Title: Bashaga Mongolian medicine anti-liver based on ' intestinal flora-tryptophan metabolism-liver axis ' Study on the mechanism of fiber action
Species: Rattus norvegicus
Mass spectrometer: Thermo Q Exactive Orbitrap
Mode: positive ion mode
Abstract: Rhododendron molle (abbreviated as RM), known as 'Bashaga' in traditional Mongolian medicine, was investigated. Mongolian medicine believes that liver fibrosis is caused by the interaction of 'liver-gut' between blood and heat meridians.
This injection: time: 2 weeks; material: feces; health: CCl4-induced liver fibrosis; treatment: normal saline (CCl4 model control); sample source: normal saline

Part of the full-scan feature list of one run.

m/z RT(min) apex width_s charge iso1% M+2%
330.3368 6.18 1.7e6 6 1 26 -
446.2540 6.18 1.1e6 9 - - -
390.3214 6.18 7.8e5 15 - - -
281.1385 6.18 7.8e5 9 - - -
453.1676 6.18 7.2e5 9 - - -
439.3213 6.18 6.5e5 22 - - -
518.3246 6.18 5.6e5 6 - - -
123.0407 6.18 5.2e5 207 - - -
502.2801 6.18 4.7e5 9 - - -
533.2932 6.18 4.5e5 13 - - -
319.1906 6.18 4.3e5 9 - - -
452.4214 6.18 4.2e5 13 - - -
353.2688 6.18 4.1e5 13 - - -
500.3429 6.18 3.1e5 28 - - -
181.1225 6.18 2.6e5 9 - - -
302.1858 6.18 2.5e5 22 - - -
457.2549 6.18 2.5e5 17 - - -
511.3124 6.18 2.1e5 13 - - -
473.3630 6.22 1.0e6 9 - - -
469.3316 6.22 8.2e5 9 1 39 -
584.4312 6.22 8.1e5 9 1 44 -
144.0657 6.22 6.7e5 11 - - -
437.3417 6.22 6.3e5 24 - - -
325.2528 6.22 4.1e5 9 - - -
499.3400 6.22 4.1e5 11 - - -
353.2479 6.22 4.1e5 22 - - -
451.3208 6.22 3.3e5 9 - - -
323.2582 6.22 3.3e5 13 - - -
339.2895 6.22 2.0e5 13 - - -
315.2323 6.22 1.7e5 22 - - -
130.5335 6.22 1.5e5 22 - - -
445.3043 6.25 7.8e5 15 1 26 -
448.3251 6.25 4.9e5 11 - - -
251.2007 6.25 2.6e5 11 - - -
353.3529 6.25 2.5e5 9 - - -
412.2543 6.25 1.8e5 30 - - -
130.1643 6.25 1.6e5 28 - - -
295.1907 6.29 9.1e5 9 - - -
630.4060 6.29 9.0e5 15 1 38 -
598.3070 6.29 3.8e5 11 - - -
201.9759 6.29 3.2e5 43 - - -
449.3271 6.29 2.9e5 9 - - -
268.3001 6.29 2.6e5 15 - - -
635.3609 6.29 2.4e5 11 - - -
417.3363 6.29 1.9e5 17 - - -
485.3256 6.29 1.7e5 22 - - -
424.3425 6.33 1.4e6 9 - - -
261.2215 6.33 6.9e5 11 - - -
225.1486 6.33 5.1e5 15 - - -
199.9881 6.33 4.5e5 295 - - -
281.2951 6.33 3.8e5 11 - - -
779.3670 6.33 3.7e5 11 1 46 -
219.1382 6.33 3.7e5 13 - - -
195.1384 6.33 2.7e5 32 - - -
515.2762 6.33 2.5e5 17 - - -
438.3451 6.33 2.3e5 24 - - -
617.2779 6.33 1.9e5 15 - - -
104.0309 6.33 1.7e5 43 - - -
407.3310 6.36 2.0e6 15 1 24 -
299.2582 6.36 2.0e6 11 - - -
461.3635 6.36 1.8e6 9 1 25 -
367.2998 6.36 1.6e6 7 1 31 -
455.3523 6.36 1.6e6 19 1 35 -
405.3115 6.36 1.0e6 13 1 28 -
235.1331 6.36 9.6e5 13 - - -
612.3228 6.36 8.5e5 19 1 39 -
774.4117 6.36 7.7e5 13 1 32 -
251.1644 6.36 5.9e5 11 - - -
547.2724 6.36 5.8e5 11 - - -
445.2783 6.36 5.4e5 13 - - -
325.2738 6.36 4.9e5 7 - - -
399.2898 6.36 3.9e5 9 - - -
700.4110 6.36 3.7e5 22 - - -
311.2581 6.36 2.2e5 28 - - -
201.2352 6.36 1.8e5 34 - - -
108.0233 6.36 1.6e5 41 - - -
515.3355 6.36 1.5e5 26 - - -
233.1538 6.40 8.1e5 11 - - -
247.1697 6.40 6.7e5 13 - - -
187.1484 6.40 6.0e5 11 - - -
173.1328 6.40 5.2e5 13 - - -
201.1640 6.40 4.8e5 11 - - -
377.3204 6.40 4.2e5 9 - - -
193.1591 6.40 4.1e5 13 - - -
357.1678 6.40 3.5e5 9 - - -
665.4592 6.40 2.8e5 13 1 47 -
231.1382 6.40 2.6e5 9 - - -
429.3000 6.40 2.6e5 26 - - -
341.2478 6.40 2.2e5 15 - - -
207.1383 6.40 2.1e5 15 - - -
433.3319 6.40 2.0e5 30 - - -
477.3216 6.40 1.7e5 19 - - -
213.1640 6.40 1.6e5 9 - - -
471.3108 6.40 1.5e5 43 - - -
445.2422 6.40 1.5e5 13 - - -
177.1640 6.43 1.6e6 13 1 16 -
494.3245 6.43 1.5e6 13 1 30 -
473.3264 6.43 1.2e6 11 1 26 -
413.3418 6.43 9.8e5 11 1 31 -
105.0340 6.43 7.7e5 9 - - -
189.1640 6.43 6.9e5 15 - - -
401.3421 6.43 4.7e5 11 - - -
327.2532 6.43 4.6e5 13 - - -
395.3314 6.43 4.1e5 17 - - -
862.5005 6.43 2.3e5 15 - - -
474.2600 6.43 1.8e5 11 - - -
301.2164 6.43 1.6e5 17 - - -
385.3427 6.47 1.7e6 9 - - -
514.3174 6.47 8.5e5 11 - - -
249.1851 6.47 7.7e5 11 - - -
358.3318 6.47 6.7e5 9 - - -
311.6985 6.47 6.6e5 13 2 42 -
367.2460 6.47 6.4e5 26 1 18 -
269.1650 6.47 4.5e5 6 - - -
468.2596 6.47 4.5e5 11 1 35 -
463.3424 6.47 3.1e5 19 - - -
517.3506 6.47 2.8e5 24 - - -
320.6849 6.47 2.7e5 13 - - -
356.3524 6.47 2.7e5 9 - - -
231.1746 6.47 2.5e5 19 - - -
343.2635 6.47 1.9e5 9 - - -
328.3211 6.51 1.1e6 11 1 22 -
310.3105 6.51 8.0e5 6 - - -
631.3590 6.51 4.5e5 39 1 43 -
586.3590 6.51 2.4e5 28 - - -
599.3948 6.51 1.8e5 39 - - -
203.9714 6.51 1.4e5 37 - - -
102.1283 6.54 1.5e5 54 - - -
326.3782 6.58 2.3e6 9 1 28 -
879.5466 6.58 2.0e6 7 1 46 -
219.1745 6.58 7.1e5 13 - - -
260.1292 6.58 6.7e5 13 - - -
268.1152 6.58 4.9e5 9 - - -
191.1795 6.58 4.9e5 13 - - -
110.0680 6.58 3.4e5 13 - - -
496.1967 6.58 3.1e5 9 - - -
280.6421 6.58 2.0e5 15 - - -
321.2425 6.58 1.6e5 48 - - -
445.3681 6.61 1.4e6 9 - - -
251.1279 6.61 1.4e6 9 - - -
309.2425 6.61 5.5e5 13 - - -
391.3363 6.61 4.3e5 9 - - -
325.2375 6.61 3.8e5 11 - - -
233.1901 6.61 3.8e5 13 - - -
484.2416 6.61 3.3e5 20 - - -
674.4683 6.61 3.2e5 11 - - -
289.6285 6.61 3.1e5 11 - - -
537.2235 6.61 2.9e5 9 - - -
541.2193 6.61 1.6e5 13 - - -
661.4323 6.61 1.5e5 17 - - -
277.1801 6.65 1.3e6 9 - - -
349.1988 6.65 5.2e5 9 - - -
261.2215 6.65 3.2e5 26 - - -
201.2352 6.65 1.7e5 54 - - -
329.2144 6.65 1.6e5 17 - - -
520.3404 6.69 1.7e6 7 - - -
353.2690 6.69 1.6e6 19 1 22 -
393.2612 6.69 1.0e6 17 - - -
122.5475 6.69 9.9e5 229 - - -
400.3424 6.69 9.4e5 9 - - -
300.3263 6.69 9.3e5 11 1 18 -
427.2079 6.69 5.5e5 11 - - -
455.3156 6.69 4.8e5 17 - - -
515.2975 6.69 1.9e5 24 - - -
117.9599 6.69 1.8e5 78 - - -
121.0236 6.69 1.4e5 69 - - -
413.3780 6.69 1.4e5 39 - - -
482.3245 6.72 1.7e6 9 1 22 -
415.1885 6.72 1.1e6 11 - - -
309.2061 6.72 7.1e5 17 - - -
337.2363 6.72 6.1e5 17 - - -
437.1706 6.72 5.1e5 19 - - -
544.3407 6.72 4.9e5 9 - - -
333.2045 6.72 2.8e5 11 - - -
427.2847 6.72 2.6e5 9 - - -
375.2524 6.72 1.5e5 43 - - -
316.3211 6.76 8.3e5 11 - - -
421.3467 6.76 6.9e5 15 1 33 -
431.3161 6.76 5.6e5 11 - - -
330.3366 6.76 4.6e5 9 - - -
591.3348 6.76 4.0e5 11 - - -
656.3487 6.76 3.3e5 11 - - -
451.3208 6.76 3.1e5 9 - - -
302.1859 6.76 2.9e5 26 - - -
349.2374 6.76 2.3e5 15 - - -
144.1749 6.76 1.6e5 84 - - -
489.3578 6.76 1.5e5 69 - - -
459.3472 6.80 2.1e6 9 1 26 -
177.1640 6.80 1.5e6 9 - - -
582.3428 6.80 1.5e6 11 1 37 -
170.0966 6.80 1.2e6 9 - - -
411.3583 6.80 1.1e6 11 - - -
395.3311 6.80 8.9e5 13 1 37 -
436.2822 6.80 8.7e5 11 - - -
665.4603 6.80 8.7e5 11 1 38 -
688.4480 6.80 7.4e5 13 1 28 -
331.2067 6.80 4.9e5 30 2 33 -
453.3361 6.80 4.9e5 15 1 20 -
233.1539 6.80 4.7e5 9 - - -
397.3467 6.80 3.6e5 15 - - -
